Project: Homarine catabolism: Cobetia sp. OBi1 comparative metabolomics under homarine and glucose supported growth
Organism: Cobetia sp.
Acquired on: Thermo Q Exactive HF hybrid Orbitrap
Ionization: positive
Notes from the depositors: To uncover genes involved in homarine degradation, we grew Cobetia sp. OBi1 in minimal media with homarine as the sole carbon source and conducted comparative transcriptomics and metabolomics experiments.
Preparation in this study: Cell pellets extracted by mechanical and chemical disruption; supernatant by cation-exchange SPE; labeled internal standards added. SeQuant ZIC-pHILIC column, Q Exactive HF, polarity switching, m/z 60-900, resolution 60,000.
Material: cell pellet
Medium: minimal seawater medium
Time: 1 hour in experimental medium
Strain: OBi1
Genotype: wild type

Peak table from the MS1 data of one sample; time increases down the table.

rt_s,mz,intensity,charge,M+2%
811,419.045,1.0e4,-,-
811,123.081,9.9e3,-,-
811,136.087,8.1e3,-,-
812,141.051,4.3e4,-,-
812,320.146,2.3e4,-,-
812,319.114,2.3e4,-,-
812,512.989,1.8e4,-,-
812,168.946,9.2e3,-,-
812,529.973,8.2e3,-,-
813,508.004,1.7e4,-,-
814,257.049,1.3e4,-,-
814,425.045,8.8e3,-,-
814,298.903,8.5e3,-,-
814,474.895,8.4e3,-,-
815,173.092,2.4e4,-,-
815,85.052,9.1e3,-,-
815,294.952,8.1e3,-,-
816,235.067,5.1e4,-,-
816,174.076,2.9e4,-,-
816,229.059,2.5e4,-,-
816,744.084,1.9e4,-,-
816,423.040,1.0e4,-,-
816,138.969,9.7e3,-,-
816,324.077,8.3e3,-,-
816,209.013,7.9e3,-,-
816,192.100,7.8e3,-,-
817,263.088,7.6e4,1,-
817,405.010,2.7e4,-,-
817,254.099,1.1e4,-,-
817,468.006,8.5e3,-,-
818,291.069,1.4e4,-,-
818,285.070,1.3e4,-,-
818,165.071,9.5e3,-,-
820,422.037,7.6e4,-,-
820,426.992,2.5e4,-,-
820,333.177,2.4e4,-,-
820,180.895,1.8e4,-,-
820,333.034,1.7e4,-,-
820,290.099,1.5e4,-,-
820,276.921,1.1e4,-,-
820,180.982,9.0e3,-,-
820,240.957,8.4e3,-,-
821,164.921,6.7e4,-,-
821,158.913,2.5e4,-,-
821,224.980,1.7e4,-,-
821,318.893,1.0e4,-,-
822,262.888,5.4e4,-,-
822,183.965,4.9e4,-,-
822,176.962,2.9e4,-,-
822,312.041,2.8e4,-,-
822,220.916,2.0e4,-,-
822,198.944,2.0e4,-,-
822,279.003,1.6e4,-,-
822,278.862,1.6e4,-,-
822,409.020,1.4e4,-,-
823,166.015,1.9e4,-,-
823,208.983,1.8e4,-,-
823,310.960,1.2e4,-,-
823,285.964,9.8e3,-,-
824,257.933,3.1e4,-,-
824,191.010,1.1e4,-,-
825,187.001,5.0e4,-,-
827,142.080,1.5e4,-,-
828,140.995,1.7e4,-,-
828,60.067,9.7e3,-,-
829,160.019,1.5e4,-,-
829,140.107,9.8e3,-,-
830,292.015,7.8e4,-,-
830,141.074,6.2e4,-,-
830,177.045,3.5e4,-,-
830,181.011,3.2e4,-,-
830,145.086,2.6e4,-,-
830,292.040,2.5e4,-,-
830,61.062,1.7e4,-,-
830,637.024,1.3e4,-,-
830,122.547,1.2e4,-,-
830,350.932,1.0e4,-,-
830,404.064,9.9e3,-,-
830,132.630,8.7e3,-,-
830,119.084,8.1e3,-,-
831,134.027,7.9e4,-,-
831,482.966,7.6e4,-,-
831,650.502,4.4e4,-,-
831,186.055,4.1e4,-,-
831,317.992,2.7e4,-,-
831,153.957,2.5e4,-,-
831,367.007,2.4e4,-,-
831,646.031,2.3e4,-,-
831,580.920,2.1e4,-,-
831,276.054,1.9e4,-,-
831,246.021,1.7e4,-,-
831,484.962,1.6e4,-,-
831,245.026,1.3e4,-,-
831,393.956,1.2e4,-,-
831,88.088,1.1e4,-,-
831,697.911,1.1e4,-,-
831,207.124,9.2e3,-,-
831,247.010,9.0e3,-,-
831,133.428,9.0e3,-,-
831,198.149,8.0e3,-,-
831,367.972,8.5e4,-,-
831,765.496,7.5e4,1,26
831,596.996,7.2e4,-,-
831,711.992,7.0e4,-,-
831,116.002,5.9e4,-,-
831,577.974,4.8e4,-,-
831,260.002,4.2e4,-,-
831,104.108,3.3e4,-,-
831,826.986,3.1e4,-,-
831,482.002,3.1e4,-,-
831,827.948,2.3e4,-,-
831,231.994,2.2e4,-,-
831,292.943,2.1e4,-,-
831,535.507,2.1e4,-,-
831,252.014,2.0e4,-,-
831,467.924,1.5e4,-,-
831,670.982,1.3e4,-,-
831,94.053,1.2e4,-,-
831,120.081,9.6e3,-,-
831,156.139,9.6e3,-,-
831,829.945,9.2e3,-,-
831,150.092,9.1e3,-,-
831,582.917,9.0e3,-,-
831,114.055,8.6e3,-,-
832,597.960,8.4e4,-,-
832,134.025,8.3e4,-,-
832,391.959,4.0e4,-,-
832,599.956,2.6e4,-,-
832,202.998,2.2e4,-,-
832,531.037,2.1e4,-,-
832,765.996,2.0e4,-,-
832,233.000,1.9e4,-,-
832,145.979,1.8e4,-,-
832,333.969,1.8e4,-,-
832,536.506,1.5e4,-,-
832,369.967,1.4e4,-,-
832,824.491,1.3e4,-,-
832,370.963,1.1e4,-,-
832,596.898,1.1e4,-,-
832,823.492,1.1e4,-,-
832,880.489,1.0e4,-,-
832,114.559,8.7e3,-,-
833,179.010,3.3e4,-,-
833,161.059,2.9e4,-,-
833,690.973,2.9e4,-,-
833,416.043,2.2e4,-,-
833,366.910,1.6e4,-,-
833,481.904,1.6e4,-,-
833,252.022,1.4e4,-,-
833,227.075,1.4e4,-,-
833,708.499,1.1e4,-,-
833,810.908,8.7e3,-,-
834,301.049,4.0e4,-,-
834,66.035,1.1e4,-,-
834,209.154,9.8e3,-,-
835,465.926,4.1e4,-,-
835,651.500,2.5e4,-,-
835,695.915,1.9e4,-,-
835,268.951,1.7e4,-,-
835,576.978,1.2e4,-,-
835,407.937,1.0e4,-,-
835,170.101,9.8e3,-,-
835,252.145,8.7e3,-,-
835,104.037,8.3e3,-,-
835,102.075,8.3e3,-,-
836,712.954,5.7e4,-,-
836,276.965,2.8e4,-,-
836,204.027,2.0e4,-,-
836,254.973,2.0e4,-,-
836,440.994,1.5e4,-,-
836,262.035,1.2e4,-,-
836,122.547,1.2e4,-,-
836,134.034,1.2e4,-,-
836,211.006,1.2e4,-,-
836,761.024,1.0e4,-,-
836,290.962,1.0e4,-,-
836,288.290,9.1e3,-,-
836,134.045,9.0e3,-,-
836,62.049,8.0e3,-,-
837,244.024,8.2e4,-,-
837,235.951,2.7e4,-,-
837,714.950,1.9e4,-,-
837,347.985,1.4e4,-,-
837,286.114,1.4e4,-,-
837,139.979,1.1e4,-,-
837,193.134,9.1e3,-,-
837,129.139,9.0e3,-,-
837,61.042,8.2e3,-,-
838,292.048,1.4e4,-,-
838,711.128,1.4e4,-,-
838,125.024,1.2e4,-,-
838,150.055,9.9e3,-,-
839,323.057,1.2e4,-,-
839,108.069,8.2e3,-,-
840,326.000,1.3e4,-,-
840,218.975,1.1e4,-,-
840,142.087,8.6e3,-,-
842,274.033,1.1e4,-,-
843,613.160,3.0e4,1,-
843,431.015,9.2e3,-,-
844,221.008,1.1e4,-,-
845,404.026,4.6e4,-,-
847,134.097,1.6e4,-,-
847,172.153,1.5e4,-,-
847,120.081,1.3e4,-,-
847,279.020,8.2e3,-,-
847,156.139,8.0e3,-,-
848,96.056,6.3e4,-,-
848,746.100,4.6e4,-,-
848,120.056,3.3e4,-,-
848,106.066,1.9e4,-,-
848,144.080,1.6e4,-,-
848,456.028,1.4e4,-,-
848,97.051,1.2e4,-,-
848,148.112,9.8e3,-,-
848,140.144,8.1e3,-,-
848,70.041,8.0e3,-,-
848,108.057,7.9e3,-,-
849,101.080,1.1e4,-,-
851,251.992,2.0e4,-,-
852,215.081,7.8e4,-,-
852,230.066,3.8e4,-,-
853,138.055,2.9e4,-,-
853,306.130,2.3e4,-,-
853,382.131,1.8e4,-,-
853,747.102,1.4e4,-,-
853,353.998,1.3e4,-,-
853,602.915,1.3e4,-,-
853,372.927,1.2e4,-,-
853,133.064,8.3e3,-,-
853,473.265,8.0e3,-,-
854,93.045,1.9e4,-,-
854,306.004,1.4e4,-,-
854,487.921,1.1e4,-,-
855,293.135,4.9e4,-,-
855,270.059,4.9e4,-,-
855,312.041,3.9e4,-,-
855,144.077,2.9e4,-,-
855,309.130,9.8e3,-,-
855,230.140,8.1e3,-,-
856,297.057,4.8e4,1,-
856,257.933,4.2e4,-,-
856,215.017,1.8e4,-,-
856,191.010,1.5e4,-,-
856,256.031,1.4e4,-,-
856,182.010,1.1e4,-,-
856,220.134,1.1e4,-,-
856,310.045,8.4e3,-,-
857,166.098,8.9e3,-,-
857,133.064,8.6e3,-,-
859,84.045,7.2e4,-,-
859,161.092,3.7e4,-,-
859,124.100,3.7e4,-,-
859,144.079,3.5e4,-,-
859,269.035,2.8e4,-,-
859,166.015,2.3e4,-,-
859,99.067,9.5e3,-,-
860,262.888,7.1e4,-,-
860,183.965,7.0e4,-,-
860,220.916,2.7e4,-,-
860,176.962,2.3e4,-,-
860,278.862,2.2e4,-,-
860,310.960,2.0e4,-,-
860,208.983,1.8e4,-,-
860,285.964,1.4e4,-,-
860,283.019,1.2e4,-,-
860,382.838,1.2e4,-,-
860,168.990,1.2e4,-,-
860,190.972,1.2e4,-,-
860,357.099,1.1e4,-,-
860,108.058,1.0e4,-,-
861,131.054,9.0e3,-,-
861,156.102,8.2e3,-,-
863,284.870,1.1e4,-,-
863,126.055,8.8e3,-,-
864,93.045,1.5e4,-,-
865,224.979,2.1e4,-,-
865,398.937,2.0e4,-,-
865,213.085,1.7e4,-,-
865,144.935,8.6e3,-,-
866,278.988,1.9e4,-,-
866,300.970,1.9e4,-,-
866,223.945,1.2e4,-,-
866,318.893,1.1e4,-,-
866,254.939,1.0e4,-,-
866,492.324,9.1e3,-,-
867,274.033,2.0e4,-,-
867,198.944,1.6e4,-,-
867,270.149,1.0e4,-,-
868,190.108,3.5e4,-,-
869,180.895,2.1e4,-,-
869,259.022,1.1e4,-,-
869,149.109,1.0e4,-,-
870,198.008,1.5e4,-,-
870,336.071,9.7e3,-,-
870,176.995,8.8e3,-,-
870,292.983,8.4e3,-,-
871,310.009,3.0e4,-,-
871,314.965,1.2e4,-,-
872,240.957,9.5e3,-,-
874,141.074,5.5e4,-,-
877,502.003,1.9e4,-,-
877,302.074,8.8e3,-,-
877,111.069,8.7e3,-,-
878,111.081,9.7e3,-,-
879,547.973,8.0e3,-,-
880,142.098,6.2e4,-,-
880,106.053,1.7e4,-,-
880,156.981,9.4e3,-,-
881,718.280,3.0e4,1,-
882,180.088,2.9e4,-,-
882,256.264,8.0e3,-,-
883,444.032,4.4e4,1,-
884,201.135,2.4e4,-,-
884,144.079,2.2e4,-,-
884,142.080,1.7e4,-,-
888,306.076,4.9e4,-,-
888,328.058,1.8e4,-,-
888,466.014,9.4e3,-,-
888,498.856,7.9e3,-,-
889,157.074,3.8e4,-,-
889,124.041,2.6e4,-,-
889,136.076,9.1e3,-,-
890,119.082,4.4e4,-,-
890,120.056,2.2e4,-,-
890,85.052,1.7e4,-,-
890,752.225,1.5e4,-,-
890,106.066,1.0e4,-,-
891,730.244,4.5e4,1,-
892,148.112,9.6e3,-,-
892,140.107,9.0e3,-,-
892,397.974,8.7e3,-,-
893,406.146,4.4e4,1,-
893,308.092,1.6e4,-,-
893,428.129,1.2e4,-,-
893,143.049,8.1e3,-,-
894,378.906,8.7e3,-,-
895,276.921,1.1e4,-,-
895,166.098,9.0e3,-,-
897,161.092,7.4e4,-,-
897,153.090,4.9e4,-,-
897,201.135,4.3e4,-,-
897,286.114,2.9e4,-,-
897,156.077,2.5e4,-,-
897,68.050,1.2e4,-,-
897,97.085,1.2e4,-,-
897,157.097,8.4e3,-,-
898,144.079,7.9e4,-,-
898,181.011,6.5e4,-,-
898,124.100,5.7e4,-,-
898,291.069,4.5e4,-,-
898,136.062,4.3e4,-,-
898,112.087,3.7e4,-,-
898,142.080,3.5e4,-,-
898,176.140,3.5e4,-,-
898,102.067,3.1e4,-,-
898,138.055,3.0e4,-,-
898,117.114,3.0e4,-,-
898,268.105,2.3e4,-,-
898,144.066,2.2e4,-,-
898,171.077,1.6e4,-,-
898,155.087,1.6e4,-,-
898,120.066,1.4e4,-,-
898,61.062,1.2e4,-,-
898,204.913,1.1e4,-,-
898,227.086,1.1e4,-,-
898,174.113,1.1e4,-,-
898,128.082,1.1e4,-,-
898,99.067,1.1e4,-,-
898,82.066,9.5e3,-,-
898,240.143,9.5e3,-,-
898,132.077,9.2e3,-,-
898,158.097,8.8e3,-,-
898,126.103,8.3e3,-,-
898,192.025,8.2e3,-,-
898,137.082,8.0e3,-,-
899,98.080,2.5e4,-,-
899,284.197,1.6e4,-,-
899,80.949,1.5e4,-,-
899,483.993,1.4e4,-,-
899,136.087,1.2e4,-,-
899,142.638,1.1e4,-,-
899,137.046,1.1e4,-,-
899,93.074,1.0e4,-,-
899,155.054,9.0e3,-,-
899,103.051,8.4e3,-,-
899,505.962,8.3e3,-,-
900,257.933,1.1e4,-,-
902,102.034,9.6e3,-,-
902,318.113,8.8e3,-,-
902,219.048,8.3e3,-,-
907,464.082,1.4e4,-,-
907,380.896,8.8e3,-,-
908,298.903,1.1e4,-,-
909,161.092,4.8e4,-,-
909,192.025,8.6e3,-,-
910,144.079,5.0e4,-,-
912,160.080,5.0e4,-,-
912,124.100,4.0e4,-,-
912,291.069,4.0e4,-,-
